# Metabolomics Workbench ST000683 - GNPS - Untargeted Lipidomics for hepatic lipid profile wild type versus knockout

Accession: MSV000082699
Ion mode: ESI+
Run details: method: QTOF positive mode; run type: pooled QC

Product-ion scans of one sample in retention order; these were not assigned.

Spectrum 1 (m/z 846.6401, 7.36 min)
m/z (Th) | relative abundance
----- | -----
788.6160 | 999
184.0739 | 127

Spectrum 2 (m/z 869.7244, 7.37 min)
m/z (Th) | relative abundance
----- | -----
869.7193 | 131
812.6242 | 21
811.6669 | 999
184.0739 | 134

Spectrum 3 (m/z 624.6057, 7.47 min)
m/z (Th) | relative abundance
----- | -----
624.6024 | 999
607.5687 | 69
607.5151 | 50
606.5733 | 133
589.5202 | 306
589.4936 | 169
548.5377 | 97
491.4046 | 87
435.3460 | 41
381.3152 | 61
339.2732 | 61
338.2787 | 63
327.2877 | 43
327.2482 | 119
325.2671 | 47
264.2606 | 42
236.2396 | 40
59.0636 | 101

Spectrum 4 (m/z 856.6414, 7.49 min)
m/z (Th) | relative abundance
----- | -----
856.6405 | 999
798.6324 | 432
797.6243 | 17
797.5279 | 12
796.6328 | 45
184.0722 | 137

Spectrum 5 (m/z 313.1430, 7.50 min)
m/z (Th) | relative abundance
----- | -----
313.1450 | 450
296.1936 | 23
239.0748 | 51
205.0891 | 235
149.0214 | 999
121.0304 | 36
91.0551 | 836
65.0375 | 24

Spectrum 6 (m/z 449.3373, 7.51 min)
m/z (Th) | relative abundance
----- | -----
449.3391 | 999
419.8124 | 81
419.3153 | 134
419.2920 | 18
410.8021 | 15
410.3063 | 46
250.2534 | 14
162.9470 | 27
59.0627 | 435

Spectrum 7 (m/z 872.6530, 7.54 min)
m/z (Th) | relative abundance
----- | -----
872.6655 | 500
814.6312 | 999
184.0733 | 110

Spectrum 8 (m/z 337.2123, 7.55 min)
m/z (Th) | relative abundance
----- | -----
337.2151 | 748
279.0838 | 95
278.1406 | 26
277.1811 | 26
236.1454 | 36
201.0465 | 33
84.0854 | 25
59.0627 | 999

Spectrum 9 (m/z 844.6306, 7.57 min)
m/z (Th) | relative abundance
----- | -----
844.6188 | 999
786.5976 | 551
785.5403 | 216
682.6309 | 27
664.6212 | 15
664.4564 | 13
661.5707 | 13
661.5466 | 19
184.0742 | 63

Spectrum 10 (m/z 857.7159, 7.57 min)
m/z (Th) | relative abundance
----- | -----
857.7094 | 140
799.6573 | 999
798.6369 | 20
184.0732 | 178

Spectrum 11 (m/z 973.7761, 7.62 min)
m/z (Th) | relative abundance
----- | -----
955.7234 | 774
799.6649 | 999
793.6738 | 26
649.6302 | 81
648.6242 | 24
631.6202 | 504
630.6135 | 165
613.6105 | 79
612.6026 | 21
265.2700 | 37
264.2687 | 83
184.0725 | 142

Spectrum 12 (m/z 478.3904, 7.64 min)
m/z (Th) | relative abundance
----- | -----
478.3837 | 894
443.2312 | 26
396.4062 | 63
88.1119 | 999
88.0752 | 39

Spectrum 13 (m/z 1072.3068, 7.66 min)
m/z (Th) | relative abundance
----- | -----
1072.3085 | 999
1037.2771 | 105
799.1751 | 17
681.4803 | 12
665.4615 | 35
664.4625 | 55
663.4520 | 14
577.1240 | 26
519.1403 | 15
503.1060 | 53
445.1189 | 109
429.0896 | 107
371.1013 | 147
355.0688 | 174
341.0161 | 44
281.0508 | 44
266.9990 | 18
221.0824 | 12

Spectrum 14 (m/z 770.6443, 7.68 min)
m/z (Th) | relative abundance
----- | -----
752.6346 | 999
711.5281 | 956
629.5519 | 68
608.5942 | 68
590.5852 | 542
587.5314 | 48
572.5724 | 123
565.5546 | 206
250.2536 | 81
236.2362 | 160
184.0732 | 590

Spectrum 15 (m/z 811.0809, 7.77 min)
m/z (Th) | relative abundance
----- | -----
809.0286 | 38
808.0635 | 33
793.6638 | 44
793.6362 | 25
787.6702 | 309
782.1243 | 23
776.5831 | 103
752.5799 | 937
751.5778 | 970
750.5789 | 232
652.6003 | 68
628.5892 | 352
627.5845 | 563
626.5787 | 155
587.5940 | 29
185.0768 | 34
184.0733 | 999
146.9790 | 23

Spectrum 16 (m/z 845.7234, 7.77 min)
m/z (Th) | relative abundance
----- | -----
845.7164 | 163
787.6682 | 999
184.0733 | 196

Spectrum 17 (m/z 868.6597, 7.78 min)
m/z (Th) | relative abundance
----- | -----
868.6667 | 999
839.1262 | 24
838.6418 | 47
836.7341 | 16
810.6450 | 71
810.5998 | 731
185.0800 | 23
184.0739 | 144

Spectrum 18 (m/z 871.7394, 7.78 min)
m/z (Th) | relative abundance
----- | -----
871.7375 | 152
813.6841 | 999
184.0734 | 157

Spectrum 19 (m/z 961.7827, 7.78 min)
m/z (Th) | relative abundance
----- | -----
961.7772 | 939
787.6673 | 999
184.0733 | 159

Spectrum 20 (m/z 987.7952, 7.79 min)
m/z (Th) | relative abundance
----- | -----
987.7935 | 889
813.6827 | 999
184.0726 | 150

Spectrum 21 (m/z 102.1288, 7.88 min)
m/z (Th) | relative abundance
----- | -----
102.1276 | 999
74.0975 | 33
60.0826 | 318
60.0470 | 871
58.0675 | 45

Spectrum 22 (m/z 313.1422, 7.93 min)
m/z (Th) | relative abundance
----- | -----
313.1465 | 397
296.1938 | 21
257.2515 | 58
239.2434 | 42
239.0630 | 127
212.1393 | 27
205.0867 | 222
149.0231 | 999
123.1211 | 20
109.0985 | 32
95.0854 | 79
91.0556 | 752
85.1037 | 31
81.0745 | 46
71.0911 | 36
67.0546 | 25
65.0395 | 27
57.0724 | 75

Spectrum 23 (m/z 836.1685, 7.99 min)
m/z (Th) | relative abundance
----- | -----
777.5973 | 999
776.5942 | 276
653.6036 | 477
652.5992 | 210

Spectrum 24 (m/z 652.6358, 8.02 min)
m/z (Th) | relative abundance
----- | -----
652.6305 | 999
634.6190 | 54
617.5486 | 101
603.5359 | 47
575.5020 | 114
547.4755 | 109
519.4569 | 37
519.4324 | 32
491.4141 | 32
437.3622 | 20
435.3444 | 115
407.3092 | 100
381.3061 | 28
379.2830 | 238
355.2899 | 295
346.3208 | 24
337.2651 | 45
59.0631 | 97

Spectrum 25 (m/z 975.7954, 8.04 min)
m/z (Th) | relative abundance
----- | -----
975.7939 | 999
801.6832 | 941
184.0734 | 126

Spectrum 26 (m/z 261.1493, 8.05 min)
m/z (Th) | relative abundance
----- | -----
208.1702 | 123
201.0924 | 242
201.0759 | 242
201.0609 | 61
200.0556 | 363
160.0088 | 378
159.9726 | 81
159.0312 | 243
159.0061 | 162
140.0023 | 430
99.9789 | 556
98.9751 | 999

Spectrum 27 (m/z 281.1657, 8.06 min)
m/z (Th) | relative abundance
----- | -----
281.1658 | 268
207.0914 | 183
206.0898 | 62
205.0859 | 40
151.0285 | 999
150.0267 | 851
149.0226 | 628
123.0356 | 41
122.0318 | 45
121.0284 | 45

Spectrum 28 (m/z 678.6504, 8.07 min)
m/z (Th) | relative abundance
----- | -----
678.6474 | 999
661.5245 | 11
661.4488 | 18
620.5907 | 17
602.5782 | 43
601.5178 | 42
580.5306 | 38
517.4189 | 14
491.4094 | 9
489.3923 | 21
381.3021 | 50
379.2851 | 53
291.2300 | 7
263.2401 | 8
262.2445 | 6
243.2188 | 8
175.0989 | 7
59.0622 | 93

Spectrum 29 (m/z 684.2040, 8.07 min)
m/z (Th) | relative abundance
----- | -----
684.2027 | 999
667.4655 | 12
666.6371 | 12
649.5594 | 10
649.5156 | 9
489.0635 | 15
475.0043 | 10
429.0878 | 262
400.9839 | 17
355.0698 | 101
341.0185 | 149
324.9811 | 11
295.1027 | 11
281.0521 | 30
266.9996 | 20
221.0842 | 44
207.0329 | 26
147.0659 | 15

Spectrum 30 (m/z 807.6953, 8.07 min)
m/z (Th) | relative abundance
----- | -----
807.6835 | 999
762.5934 | 8
749.6238 | 9
749.5869 | 7
748.6165 | 188
748.5206 | 7
748.4901 | 13
696.3240 | 8
624.6279 | 80
624.5747 | 17
624.5521 | 7
624.5107 | 31
600.6019 | 6
387.2711 | 9
360.2646 | 9
184.0743 | 43
143.1529 | 11

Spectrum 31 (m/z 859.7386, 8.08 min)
m/z (Th) | relative abundance
----- | -----
859.7269 | 266
801.6833 | 999
184.0727 | 162

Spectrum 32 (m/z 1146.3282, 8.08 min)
m/z (Th) | relative abundance
----- | -----
1146.3191 | 999
1111.2952 | 74
1111.2572 | 39
1095.2249 | 13
849.7125 | 18
839.5739 | 17
835.6799 | 16
823.6580 | 22
577.1360 | 18
519.1303 | 29
503.1106 | 29
445.1211 | 50
429.0883 | 90
371.0991 | 108
355.0681 | 112
341.0238 | 23
297.0872 | 15
281.0525 | 30

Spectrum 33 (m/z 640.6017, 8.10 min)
m/z (Th) | relative abundance
----- | -----
623.5519 | 38
605.5422 | 999
604.5411 | 28
603.5353 | 22
342.3098 | 24
341.2958 | 99
340.2928 | 127
339.2877 | 74
338.2794 | 20

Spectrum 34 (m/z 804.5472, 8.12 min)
m/z (Th) | relative abundance
----- | -----
804.5471 | 999
786.6838 | 30
745.4836 | 85
621.4848 | 98
414.2726 | 127
413.2662 | 115
186.0781 | 170
185.0761 | 253
184.0735 | 777

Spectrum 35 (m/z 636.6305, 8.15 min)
m/z (Th) | relative abundance
----- | -----
636.6360 | 999
619.5497 | 48
619.5058 | 78
619.4338 | 48
618.6197 | 885
601.5298 | 343
601.5064 | 193
600.6171 | 118
554.4528 | 45
497.4815 | 21
339.2906 | 127
337.2801 | 60
292.2303 | 33
282.2708 | 89
264.2690 | 516
252.2654 | 31
250.2546 | 46
59.0616 | 24

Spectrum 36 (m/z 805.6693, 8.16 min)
m/z (Th) | relative abundance
----- | -----
802.7086 | 208
801.7123 | 125
801.6837 | 166
788.6484 | 103
787.6740 | 289
746.4808 | 459
745.4832 | 451
643.5293 | 131
622.6152 | 110
622.4959 | 237
622.4615 | 101
600.5029 | 144
414.2771 | 384
413.2692 | 213
186.0780 | 251
185.0804 | 326
184.0730 | 999
143.1535 | 837

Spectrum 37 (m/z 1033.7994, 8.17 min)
m/z (Th) | relative abundance
----- | -----
1033.7983 | 599
643.5246 | 999
413.2675 | 344

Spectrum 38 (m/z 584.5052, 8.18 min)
m/z (Th) | relative abundance
----- | -----
584.5047 | 263
567.5202 | 36
567.4774 | 29
566.5237 | 22
549.5059 | 32
549.4753 | 88
369.3515 | 999
287.2715 | 21
259.2418 | 22
243.2127 | 21
189.1664 | 25
175.1438 | 24
161.1360 | 44
149.1301 | 26
147.1200 | 33

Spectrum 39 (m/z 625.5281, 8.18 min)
m/z (Th) | relative abundance
----- | -----
625.5297 | 999
608.5505 | 43
608.3904 | 43
607.5989 | 130
590.5063 | 64
257.1220 | 21
257.1086 | 42
222.0870 | 39
221.0839 | 65
59.0776 | 27
59.0628 | 112

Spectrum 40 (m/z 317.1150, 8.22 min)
m/z (Th) | relative abundance
----- | -----
317.1133 | 999
300.1879 | 21
300.1365 | 21
282.2520 | 58
257.1040 | 10
256.9653 | 191
197.0755 | 34
98.9711 | 39
88.1121 | 11

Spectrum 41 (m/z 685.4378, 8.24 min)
m/z (Th) | relative abundance
----- | -----
685.4297 | 999
668.6026 | 23
668.4822 | 6
667.6194 | 9
430.1030 | 7
430.0831 | 7
429.0993 | 19
369.3463 | 39
356.0755 | 7
317.2151 | 17
221.0840 | 7
147.1189 | 15

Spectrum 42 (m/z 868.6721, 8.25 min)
m/z (Th) | relative abundance
----- | -----
868.6771 | 999
841.5798 | 9
839.6972 | 6
839.1326 | 7
838.6628 | 20
837.6718 | 29
823.6652 | 14
810.6046 | 114
810.5629 | 14
808.5707 | 13
779.6093 | 10
778.5955 | 7
764.6028 | 8
184.0733 | 103

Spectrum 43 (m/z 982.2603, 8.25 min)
m/z (Th) | relative abundance
----- | -----
982.2570 | 999
837.6932 | 6
808.5790 | 16
521.1188 | 5
519.1515 | 8
519.1295 | 15
503.1134 | 13
503.0908 | 6
445.1196 | 113
429.0886 | 82
415.0360 | 9
371.0998 | 179
355.0680 | 153
341.0178 | 50
297.0832 | 16
281.0522 | 41
266.9971 | 18
207.0291 | 6

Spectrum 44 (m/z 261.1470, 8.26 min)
m/z (Th) | relative abundance
----- | -----
261.1508 | 300
243.1312 | 96
220.0853 | 46
201.0739 | 153
201.0538 | 131
201.0312 | 131
201.0169 | 197
160.0422 | 39
160.0145 | 78
160.0020 | 195
159.0305 | 78
159.0047 | 39
141.0413 | 110
141.0031 | 147
140.0010 | 146
99.9799 | 216
98.9761 | 999
88.1148 | 58

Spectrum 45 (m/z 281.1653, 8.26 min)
m/z (Th) | relative abundance
----- | -----
281.1662 | 226
207.0916 | 164
206.0892 | 63
205.0877 | 32
151.0283 | 999
150.0261 | 818
149.0225 | 507
123.0346 | 25
122.0331 | 39
121.0287 | 35

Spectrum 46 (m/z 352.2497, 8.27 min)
m/z (Th) | relative abundance
----- | -----
352.2513 | 517
317.2279 | 71
291.9819 | 34
279.1545 | 50
279.0838 | 50
198.1291 | 28
144.1588 | 36
131.0797 | 45
86.0970 | 101
74.0983 | 999

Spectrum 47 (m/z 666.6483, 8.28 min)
m/z (Th) | relative abundance
----- | -----
666.6403 | 999
649.5720 | 14
649.5474 | 22
648.6228 | 120
631.6108 | 14
631.5625 | 396
630.6064 | 47
610.3981 | 22
590.5934 | 22
554.3309 | 13
369.3374 | 58
367.3245 | 15
337.2744 | 25
311.3109 | 19
311.2961 | 29
300.2880 | 13
264.2705 | 16
59.0623 | 27

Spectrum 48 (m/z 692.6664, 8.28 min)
m/z (Th) | relative abundance
----- | -----
692.6661 | 999
675.6318 | 31
657.5896 | 38
657.3784 | 29
619.2811 | 22
577.5145 | 57
414.2664 | 675
413.2655 | 559
369.3452 | 17
355.3504 | 22
302.1451 | 107
301.1397 | 262
184.0679 | 16
59.0622 | 69

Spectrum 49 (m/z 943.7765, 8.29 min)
m/z (Th) | relative abundance
----- | -----
943.7661 | 999
908.7111 | 21
883.6499 | 31
838.6591 | 20
837.6948 | 41
834.6603 | 5
817.7532 | 10
817.7157 | 80
816.7104 | 15
816.6822 | 30
815.7372 | 35
815.7012 | 78
814.6727 | 25
768.5912 | 29
654.6115 | 18
184.0728 | 29
59.0618 | 26

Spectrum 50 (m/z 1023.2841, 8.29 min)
m/z (Th) | relative abundance
----- | -----
1023.2792 | 999
963.5868 | 182
879.6853 | 100
839.7013 | 105
839.6583 | 97
838.6870 | 130
837.7361 | 57
837.6937 | 195
837.6708 | 466
835.6771 | 48
828.6486 | 16
816.7245 | 64
778.6118 | 211
633.5118 | 84
633.5012 | 54
633.4739 | 42
413.2694 | 99
59.0638 | 92

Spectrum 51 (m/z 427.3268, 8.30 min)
m/z (Th) | relative abundance
----- | -----
427.3309 | 999
418.8271 | 167
418.3455 | 24
418.3203 | 145
418.2988 | 21
406.3311 | 21
383.1839 | 40
368.3875 | 13
308.2176 | 30
295.2063 | 29
286.6952 | 12
265.2654 | 25
264.2684 | 119
222.0235 | 124
185.1155 | 70
162.9470 | 172
136.9286 | 12
118.9237 | 37

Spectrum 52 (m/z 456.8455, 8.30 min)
m/z (Th) | relative abundance
----- | -----
456.8465 | 134
440.2126 | 25
427.8310 | 172
427.3270 | 999
418.8388 | 24
418.8144 | 60
418.3220 | 215
295.1896 | 40
264.2664 | 66
222.0215 | 57
184.0731 | 24
162.9458 | 139

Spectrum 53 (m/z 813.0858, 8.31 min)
m/z (Th) | relative abundance
----- | -----
811.0815 | 29
795.6888 | 999
794.6884 | 577
651.6546 | 51
650.6423 | 42
633.6387 | 404
632.6295 | 393
615.6302 | 88
614.6207 | 97
282.2751 | 29
265.2740 | 76
264.2684 | 294
252.2707 | 28
184.0735 | 682

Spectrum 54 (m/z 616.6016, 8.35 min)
m/z (Th) | relative abundance
----- | -----
616.5977 | 999
599.5565 | 12
598.5921 | 80
586.5897 | 11
581.5414 | 310
579.5316 | 11
343.3109 | 50
342.3078 | 64
341.3047 | 32
329.2974 | 11
328.2933 | 15
315.2806 | 45
314.2772 | 74
313.2726 | 40
280.2619 | 54
264.2658 | 11
262.2534 | 339
250.2515 | 44

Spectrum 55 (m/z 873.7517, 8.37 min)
m/z (Th) | relative abundance
----- | -----
873.7467 | 242
815.7009 | 999
184.0730 | 127

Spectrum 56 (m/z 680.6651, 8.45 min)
m/z (Th) | relative abundance
----- | -----
680.6639 | 999
663.4532 | 839
607.3898 | 259
604.6011 | 48
603.5362 | 22
575.5036 | 19
551.3270 | 173
519.4401 | 31
495.2657 | 163
491.4080 | 21
463.3780 | 40
439.2021 | 40
383.3161 | 63
381.2994 | 71
59.0634 | 136

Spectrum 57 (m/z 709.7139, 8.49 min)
m/z (Th) | relative abundance
----- | -----
709.7170 | 999
692.4888 | 13
670.6060 | 6
622.6530 | 6
622.6154 | 38
604.5978 | 113
586.5839 | 20
282.2842 | 6
264.2661 | 13
236.2362 | 17
88.1133 | 183

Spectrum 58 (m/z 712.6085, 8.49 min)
m/z (Th) | relative abundance
----- | -----
712.6015 | 999
695.5760 | 74
677.6390 | 25
677.5756 | 937
605.5471 | 184
413.3337 | 40
411.3383 | 20
369.3518 | 147
341.3004 | 23
339.3020 | 29
339.2876 | 94
267.2736 | 59

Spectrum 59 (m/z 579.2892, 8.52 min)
m/z (Th) | relative abundance
----- | -----
579.2885 | 159
301.1414 | 999

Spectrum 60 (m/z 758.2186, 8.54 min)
m/z (Th) | relative abundance
----- | -----
758.2200 | 999
741.2057 | 5
503.1072 | 125
429.0875 | 95
415.0381 | 52
355.0710 | 48
341.0178 | 76
326.9638 | 15
295.1046 | 9
281.0505 | 169
266.9969 | 9
221.0831 | 34
207.0322 | 15
184.0729 | 100
147.0658 | 21
